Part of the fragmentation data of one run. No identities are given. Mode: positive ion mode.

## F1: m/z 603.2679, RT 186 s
Dominant, over 50%: 415.161
Major, 20 to 50%: 263.078
Minor, 5 to 20%: 227.059 / 245.068 / 416.163 / 417.168
Trace, up to 5%: 209.042 / 264.078 / 433.169

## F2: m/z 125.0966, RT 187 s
Dominant, over 50%: 125.093
Minor, 5 to 20%: 97.104 / 107.084

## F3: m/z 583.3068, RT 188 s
Dominant, over 50%: 395.204
Major, 20 to 50%: 396.177 / 396.204
Minor, 5 to 20%: 267.154 / 337.094 / 393.200 / 395.112
Trace, up to 5%: 173.088 / 245.066 / 253.063 / 269.126 / 287.031 / 323.166 / 339.145 / 339.173 / 397.180 / 397.213 / 472.256 / 545.227

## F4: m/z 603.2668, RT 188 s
Dominant, over 50%: 415.166
Major, 20 to 50%: 181.055 / 211.171 / 245.067 / 263.078 / 337.110 / 345.200 / 395.164 / 415.119 / 417.137
Minor, 5 to 20%: 109.095 / 175.148 / 209.068 / 230.171 / 233.020 / 260.055 / 265.107 / 271.037 / 307.148 / 357.108 / 375.127 / 377.138 / 386.119 / 411.071 / 416.167 / 453.118 / 458.192 / 485.164

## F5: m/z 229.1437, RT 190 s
Dominant, over 50%: 229.145
Minor, 5 to 20%: 103.028 / 121.061 / 128.119 / 135.074 / 167.123 / 168.113 / 173.119 / 174.117 / 210.126 / 212.124
Trace, up to 5%: 109.098 / 192.110 / 211.164

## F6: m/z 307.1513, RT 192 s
Dominant, over 50%: 307.149
Major, 20 to 50%: 289.138
Minor, 5 to 20%: 121.066 / 122.102 / 139.117 / 163.113 / 167.082 / 167.107 / 168.106 / 171.062 / 172.130 / 175.082 / 185.070 / 185.118 / 186.116 / 209.119 / 215.071 / 215.098 / 245.083 / 247.159 / 249.094 / 253.122 / 263.096 / 287.123 / 291.222 / 292.147 / 305.108 / 305.232

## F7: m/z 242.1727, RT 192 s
Dominant, over 50%: 242.176
Major, 20 to 50%: 182.156 / 183.142
Minor, 5 to 20%: 107.085 / 158.062 / 165.117 / 167.099 / 173.097 / 181.113 / 183.054 / 183.120 / 207.134 / 226.215 / 227.136
Trace, up to 5%: 183.099 / 184.141 / 207.231 / 224.120 / 225.109

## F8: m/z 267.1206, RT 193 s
Dominant, over 50%: 209.120
Major, 20 to 50%: 97.066 / 117.091 / 141.092 / 153.060 / 164.032 / 168.102 / 185.104 / 203.095 / 231.129 / 247.239 / 249.108 / 249.150 / 250.113 / 263.048
Minor, 5 to 20%: 168.091

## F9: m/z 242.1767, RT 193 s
Dominant, over 50%: 121.102 / 182.142 / 183.103 / 223.132 / 226.144 / 240.135
Major, 20 to 50%: 125.137 / 139.117 / 161.026 / 183.131 / 196.165 / 198.192 / 205.134 / 232.064

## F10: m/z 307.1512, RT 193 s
Dominant, over 50%: 99.045 / 107.084 / 163.056 / 167.059 / 169.030 / 181.046 / 207.053 / 211.170 / 227.115 / 236.075 / 245.135 / 260.105 / 262.104 / 282.998 / 285.030 / 287.143 / 288.199 / 289.172 / 305.137
Major, 20 to 50%: 131.874 / 180.034 / 205.089 / 247.136 / 271.167 / 272.112 / 281.106 / 289.259 / 301.137

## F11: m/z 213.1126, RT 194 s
Dominant, over 50%: 213.109
Major, 20 to 50%: 149.074
Minor, 5 to 20%: 109.069 / 113.094 / 121.097 / 125.057 / 149.054 / 149.100 / 162.008 / 167.110 / 179.078 / 187.116 / 195.098 / 202.042
Trace, up to 5%: 125.990 / 163.014 / 179.966 / 183.144 / 194.161 / 197.106

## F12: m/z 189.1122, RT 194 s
Dominant, over 50%: 189.109
Major, 20 to 50%: 97.062 / 97.099 / 113.099 / 115.034 / 173.112
Minor, 5 to 20%: 99.076 / 107.116 / 135.083 / 143.099 / 169.016 / 175.130

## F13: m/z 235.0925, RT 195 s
Dominant, over 50%: 163.080 / 167.038 / 169.055 / 180.157 / 187.131 / 189.124 / 233.125
Major, 20 to 50%: 198.129

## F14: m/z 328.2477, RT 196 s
Dominant, over 50%: 328.248
Major, 20 to 50%: 83.048 / 97.097 / 113.026 / 118.088 / 119.046 / 121.090 / 156.096 / 158.076 / 162.070 / 163.080 / 165.063 / 165.077 / 175.119 / 177.095 / 177.132 / 179.107 / 183.093 / 189.134 / 198.146 / 250.106 / 251.048 / 267.126 / 268.232 / 281.181 / 291.159 / 291.191 / 294.192

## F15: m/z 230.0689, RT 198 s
Dominant, over 50%: 105.034 / 197.014
Major, 20 to 50%: 105.006 / 143.083 / 147.058 / 149.067 / 150.047 / 150.070 / 160.996 / 179.002 / 180.998 / 181.020 / 181.039 / 207.046 / 211.087 / 212.054 / 212.098 / 212.136 / 213.106 / 215.025 / 216.016
Minor, 5 to 20%: 133.090 / 135.116 / 163.029 / 179.992 / 196.983 / 207.069 / 214.119

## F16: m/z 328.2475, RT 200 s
Dominant, over 50%: 126.099 / 158.110 / 309.167 / 309.214
Major, 20 to 50%: 93.070 / 125.050 / 133.088 / 137.105 / 143.117 / 172.136 / 179.079 / 181.085 / 184.118 / 205.128 / 208.131 / 213.143 / 215.148 / 223.126 / 224.063 / 233.159 / 247.117 / 291.168 / 292.135 / 294.178 / 307.206 / 310.210 / 310.235 / 326.157

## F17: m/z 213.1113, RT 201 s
Dominant, over 50%: 167.107 / 213.108
Major, 20 to 50%: 106.043 / 109.956 / 125.097 / 168.106 / 177.086 / 195.105
Minor, 5 to 20%: 86.056 / 93.069 / 95.051 / 111.080 / 121.101 / 133.051 / 139.110 / 149.013 / 149.051 / 150.051 / 166.128 / 178.071 / 181.054 / 183.041 / 185.089 / 196.096 / 211.181

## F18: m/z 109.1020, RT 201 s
Dominant, over 50%: 109.103
Minor, 5 to 20%: 109.063 / 109.083

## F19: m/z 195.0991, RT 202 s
Dominant, over 50%: 195.099
Minor, 5 to 20%: 81.068 / 106.072 / 108.045 / 149.082 / 177.088 / 177.123
Trace, up to 5%: 179.101

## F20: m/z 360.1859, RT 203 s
Dominant, over 50%: 163.072
Major, 20 to 50%: 107.053 / 109.101 / 125.055 / 198.153 / 200.127 / 209.121 / 221.114 / 258.202 / 305.133 / 316.087 / 325.193 / 327.217 / 329.147 / 340.130 / 340.215 / 341.195
Minor, 5 to 20%: 105.025 / 108.062 / 114.086 / 145.094 / 184.126 / 186.113 / 187.075 / 228.135 / 257.162 / 269.154 / 282.250

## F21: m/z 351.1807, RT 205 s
Dominant, over 50%: 351.180
Major, 20 to 50%: 235.091 / 349.187
Minor, 5 to 20%: 121.058 / 151.004 / 167.033 / 173.013 / 175.094 / 178.057 / 181.039 / 209.074 / 209.116 / 218.140 / 235.122 / 244.274 / 251.164 / 252.162 / 265.074 / 277.216 / 278.224 / 290.104 / 293.104 / 293.149 / 317.114 / 331.208 / 332.176 / 332.195 / 333.199

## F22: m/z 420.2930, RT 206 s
Dominant, over 50%: 109.103 / 147.003 / 155.122 / 158.097 / 161.096 / 191.092 / 193.085 / 215.028 / 221.162 / 228.136 / 229.141 / 232.121 / 245.063 / 249.076 / 263.058 / 306.117 / 335.089 / 366.257 / 401.137 / 401.227 / 403.204 / 418.299
Major, 20 to 50%: 204.087 / 205.117 / 229.089 / 235.047 / 251.020 / 271.123

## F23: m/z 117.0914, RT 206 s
Dominant, over 50%: 117.093
Minor, 5 to 20%: 89.053 / 99.070

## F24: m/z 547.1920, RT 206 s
Dominant, over 50%: 337.101
Major, 20 to 50%: 233.062 / 233.091 / 338.098
Minor, 5 to 20%: 97.067 / 115.960 / 125.088 / 145.099 / 199.116 / 234.073 / 245.085 / 247.085 / 260.075 / 267.091 / 275.117 / 284.062 / 305.120 / 305.145 / 313.096 / 333.122 / 335.134 / 335.189 / 337.027 / 339.113 / 365.068 / 376.152 / 409.165 / 531.046

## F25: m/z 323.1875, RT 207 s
Dominant, over 50%: 165.092 / 175.109 / 209.116 / 260.212 / 264.156 / 265.118 / 277.193 / 279.161 / 288.162 / 289.117 / 306.164 / 306.210 / 307.195 / 321.124
Major, 20 to 50%: 147.871 / 149.094 / 183.143 / 187.102 / 189.090 / 203.139 / 207.084 / 257.108 / 263.081 / 267.160 / 289.193 / 298.200 / 299.031 / 321.167

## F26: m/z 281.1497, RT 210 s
Dominant, over 50%: 93.067 / 133.069 / 145.111 / 207.071 / 247.231 / 279.156
Major, 20 to 50%: 107.052 / 119.041 / 149.057 / 161.109 / 166.056 / 175.121 / 186.083 / 187.080 / 189.124 / 195.037 / 205.123 / 207.041 / 221.082 / 229.131 / 230.041 / 246.150 / 253.044 / 258.987 / 263.167 / 265.119 / 265.163 / 265.260

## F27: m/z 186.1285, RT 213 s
Dominant, over 50%: 85.031 / 97.066 / 140.121 / 151.121 / 163.109 / 167.106 / 169.122 / 181.122 / 186.128
Major, 20 to 50%: 123.105 / 141.130 / 151.089 / 163.072 / 164.123 / 165.094 / 169.095 / 170.061 / 181.868
Minor, 5 to 20%: 179.208

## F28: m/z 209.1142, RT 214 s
Dominant, over 50%: 209.115
Major, 20 to 50%: 105.033 / 149.063
Minor, 5 to 20%: 99.048 / 99.077 / 109.107 / 124.082 / 135.109 / 173.134 / 193.113
Trace, up to 5%: 192.002 / 207.088

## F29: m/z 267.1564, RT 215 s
Dominant, over 50%: 267.156
Minor, 5 to 20%: 95.083 / 121.060 / 131.091 / 140.116 / 153.059 / 161.070 / 168.058 / 169.103 / 175.107 / 208.089 / 221.008 / 223.114 / 234.103 / 248.114 / 249.100 / 249.120 / 249.150 / 251.163 / 251.200 / 256.125
Trace, up to 5%: 235.291 / 265.136

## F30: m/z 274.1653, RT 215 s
Dominant, over 50%: 274.165
Minor, 5 to 20%: 92.048 / 98.063 / 103.039 / 110.068 / 167.066 / 173.998 / 174.079 / 175.091 / 177.121 / 179.108 / 196.135 / 201.038 / 255.156 / 265.113
Trace, up to 5%: 125.003 / 156.057 / 158.090 / 171.069 / 195.163 / 215.019 / 237.186 / 245.037 / 256.090 / 257.175

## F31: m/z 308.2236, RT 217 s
Dominant, over 50%: 95.050 / 97.061 / 147.072 / 175.133 / 209.154 / 261.083 / 273.194 / 291.196 / 306.150
Major, 20 to 50%: 139.071 / 142.188 / 151.105 / 162.120 / 165.082 / 175.072 / 178.120 / 185.100 / 187.114 / 193.068 / 193.106 / 197.123 / 203.136 / 204.166 / 233.154 / 249.161 / 272.196 / 277.106 / 291.136

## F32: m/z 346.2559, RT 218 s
Dominant, over 50%: 346.252
Major, 20 to 50%: 153.095 / 164.080 / 173.122 / 211.129 / 237.123 / 291.199 / 309.170 / 309.191 / 328.241 / 344.214
Minor, 5 to 20%: 97.061 / 110.059 / 131.034 / 139.114 / 164.014 / 179.137 / 189.108 / 195.142 / 201.134 / 203.134 / 223.094 / 273.193 / 281.180 / 283.170 / 292.207 / 293.191 / 313.161

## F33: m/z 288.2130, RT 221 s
Dominant, over 50%: 227.128 / 288.211
Major, 20 to 50%: 273.168
Minor, 5 to 20%: 85.032 / 123.072 / 153.055 / 156.006 / 156.102 / 163.114 / 171.085 / 171.109 / 172.145 / 184.082 / 205.068 / 209.078 / 209.115 / 210.126 / 211.159 / 228.127 / 231.060 / 233.156 / 241.103 / 242.132 / 254.190 / 255.162 / 269.143 / 272.084 / 272.189

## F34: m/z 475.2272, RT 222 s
Dominant, over 50%: 249.110
Major, 20 to 50%: 125.100 / 132.114 / 227.133 / 245.144 / 250.078 / 250.130 / 261.112 / 263.125 / 265.135 / 271.114 / 317.165 / 337.103 / 472.336 / 473.253
Minor, 5 to 20%: 148.097 / 165.044 / 183.118 / 227.114 / 243.091 / 247.123 / 298.117 / 365.239 / 409.149 / 417.241 / 436.813 / 437.869 / 458.326

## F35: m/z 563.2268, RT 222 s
Dominant, over 50%: 337.103
Major, 20 to 50%: 338.087
Minor, 5 to 20%: 123.086 / 149.061 / 193.115 / 207.137 / 235.166 / 244.134 / 247.044 / 249.049 / 249.104 / 255.142 / 286.222 / 297.250 / 316.215 / 335.121 / 335.175 / 337.041 / 338.129 / 338.198 / 349.164 / 365.121 / 365.146 / 408.714 / 430.224 / 475.259 / 525.248 / 560.322

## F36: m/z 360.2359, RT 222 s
Dominant, over 50%: 163.070
Major, 20 to 50%: 99.081 / 142.123 / 155.093 / 164.070 / 164.080 / 171.104 / 178.984 / 184.130 / 185.110 / 185.134 / 187.089 / 211.091 / 211.122 / 255.180 / 307.185 / 322.194 / 323.188 / 325.173 / 340.215 / 342.224 / 358.170 / 360.239
Minor, 5 to 20%: 126.097 / 203.136 / 224.112 / 257.073 / 341.141

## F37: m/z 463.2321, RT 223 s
Dominant, over 50%: 283.163 / 307.168 / 349.178
Major, 20 to 50%: 107.015 / 107.045 / 143.102 / 148.089 / 165.099 / 179.102 / 221.118 / 259.032 / 274.181 / 275.169 / 281.131 / 287.110 / 292.172 / 301.069 / 310.164 / 311.209 / 331.153 / 332.170 / 355.176 / 391.179 / 418.214 / 425.251 / 443.142 / 444.244 / 445.207

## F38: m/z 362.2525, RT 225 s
Dominant, over 50%: 105.033 / 109.104 / 163.074 / 326.203 / 346.209
Major, 20 to 50%: 81.076 / 83.092 / 95.081 / 125.016 / 135.072 / 135.110 / 137.095 / 147.113 / 151.111 / 155.098 / 164.085 / 167.100 / 173.126 / 174.115 / 210.127 / 230.079 / 241.132 / 244.107 / 247.092 / 274.157 / 293.221 / 360.205 / 360.241

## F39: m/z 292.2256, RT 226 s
Dominant, over 50%: 127.116 / 161.090 / 165.127 / 169.127 / 176.124 / 187.107 / 209.106 / 213.101 / 213.171 / 223.124 / 228.179 / 233.142 / 243.080 / 274.216
Major, 20 to 50%: 99.080 / 119.075 / 135.104 / 159.111 / 177.038 / 177.081 / 197.118 / 217.117 / 257.156 / 257.192 / 259.191 / 273.179 / 275.117 / 289.107

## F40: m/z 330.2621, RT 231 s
Dominant, over 50%: 130.125 / 330.259
Major, 20 to 50%: 128.110 / 149.059 / 198.150 / 209.114 / 216.161 / 295.193 / 295.234 / 296.189
Minor, 5 to 20%: 102.084 / 105.036 / 163.112 / 180.143 / 184.149 / 193.115 / 196.162 / 202.149 / 230.173 / 277.161 / 293.178 / 296.164 / 296.224 / 310.241 / 311.248 / 312.225 / 312.258 / 313.200

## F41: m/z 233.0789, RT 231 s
Dominant, over 50%: 105.038 / 123.043 / 125.096 / 173.111 / 179.003 / 196.109
Major, 20 to 50%: 156.101 / 173.140 / 215.132

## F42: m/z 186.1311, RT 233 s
Dominant, over 50%: 163.104 / 186.134
Major, 20 to 50%: 121.071 / 167.104 / 167.118
Minor, 5 to 20%: 101.043 / 113.060 / 125.071 / 133.096 / 157.092 / 182.122
Trace, up to 5%: 107.089

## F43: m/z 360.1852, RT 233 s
Dominant, over 50%: 163.076
Major, 20 to 50%: 171.101 / 227.043 / 343.178
Minor, 5 to 20%: 105.036 / 118.056 / 135.118 / 157.084 / 163.020 / 169.068 / 169.091 / 172.070 / 176.087 / 181.046 / 190.041 / 193.087 / 196.132 / 230.124 / 233.151 / 251.214 / 257.160 / 262.183 / 289.197 / 323.164 / 325.233 / 334.130 / 340.204 / 342.253

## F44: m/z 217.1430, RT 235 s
Dominant, over 50%: 93.067 / 107.085 / 180.131 / 198.156
Major, 20 to 50%: 113.095 / 127.113 / 135.121 / 153.120 / 163.136 / 173.080 / 181.113 / 196.939

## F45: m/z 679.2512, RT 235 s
Dominant, over 50%: 365.135
Major, 20 to 50%: 337.105 / 366.140
Minor, 5 to 20%: 119.088 / 133.090 / 177.088 / 209.082 / 224.147 / 233.062 / 263.070 / 321.204 / 323.060 / 330.258 / 335.119 / 335.179 / 338.105 / 356.201 / 360.137 / 363.154 / 363.198 / 365.027 / 367.135 / 367.206 / 379.220 / 386.221 / 421.191 / 436.290 / 508.123

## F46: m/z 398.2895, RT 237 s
Dominant, over 50%: 398.291
Minor, 5 to 20%: 89.098 / 107.084 / 112.057 / 112.076 / 125.055 / 126.097 / 159.122 / 175.066 / 177.053 / 192.153 / 196.175 / 197.003 / 203.041 / 209.119 / 212.148 / 212.168 / 214.150 / 221.004 / 234.173 / 247.094 / 268.187 / 284.181 / 285.108 / 379.298 / 381.239 / 396.237 / 396.278

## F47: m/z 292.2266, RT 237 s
Dominant, over 50%: 292.223
Major, 20 to 50%: 189.110 / 274.221 / 275.181
Minor, 5 to 20%: 97.065 / 101.029 / 107.075 / 121.098 / 125.064 / 131.086 / 161.125 / 163.142 / 167.149 / 169.086 / 173.135 / 177.089 / 178.092 / 183.094 / 203.111 / 211.123 / 215.182 / 231.130 / 249.314 / 273.139 / 275.222 / 277.214 / 290.177 / 290.219

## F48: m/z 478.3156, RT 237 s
Dominant, over 50%: 163.075 / 265.178 / 277.158 / 460.302 / 476.293
Major, 20 to 50%: 88.971 / 144.105 / 156.089 / 167.058 / 171.060 / 173.029 / 175.060 / 213.113 / 217.151 / 227.042 / 228.091 / 236.042 / 251.095 / 257.094 / 258.142 / 283.161 / 299.121 / 319.057 / 325.137 / 387.206 / 421.119 / 475.305 / 476.234

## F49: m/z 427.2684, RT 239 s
Dominant, over 50%: 427.266
Minor, 5 to 20%: 99.077 / 105.037 / 119.087 / 123.043 / 125.099 / 183.105 / 185.161 / 195.121 / 210.068 / 219.020 / 223.080 / 235.122 / 238.060 / 241.112 / 249.123 / 255.150 / 257.190 / 298.168 / 313.147 / 329.238 / 389.188 / 391.223 / 395.255 / 408.264 / 411.228 / 425.222 / 425.251

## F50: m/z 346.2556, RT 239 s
Dominant, over 50%: 217.146 / 224.164 / 242.146 / 242.175 / 293.216 / 346.255
Major, 20 to 50%: 107.085 / 131.090 / 135.119 / 164.080 / 243.185 / 287.121 / 291.188 / 294.212 / 311.181 / 311.219 / 327.201 / 344.256 / 344.282
Minor, 5 to 20%: 106.032 / 146.108 / 172.170 / 173.130 / 187.099 / 198.148 / 247.198 / 249.175 / 252.147

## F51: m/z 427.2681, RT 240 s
Dominant, over 50%: 427.262
Major, 20 to 50%: 222.157 / 225.138 / 226.131 / 231.086 / 377.237 / 391.249 / 425.196 / 425.240 / 425.289
Minor, 5 to 20%: 89.056 / 125.016 / 165.090 / 181.126 / 182.117 / 197.106 / 221.076 / 235.098 / 243.117 / 267.159 / 352.136 / 355.215 / 380.172 / 392.291 / 407.215 / 410.271 / 411.264 / 425.172

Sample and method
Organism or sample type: Homo sapiens
Mass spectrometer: maXis
Study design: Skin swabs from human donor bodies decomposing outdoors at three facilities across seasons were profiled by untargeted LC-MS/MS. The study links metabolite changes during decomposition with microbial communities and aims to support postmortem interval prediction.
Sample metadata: extract: 80% methanol; treatment: decomposition of donor body outdoors; material: skin swab; clinical group: deceased; method: reverse phase C18, positive ESI, maXis II
Project: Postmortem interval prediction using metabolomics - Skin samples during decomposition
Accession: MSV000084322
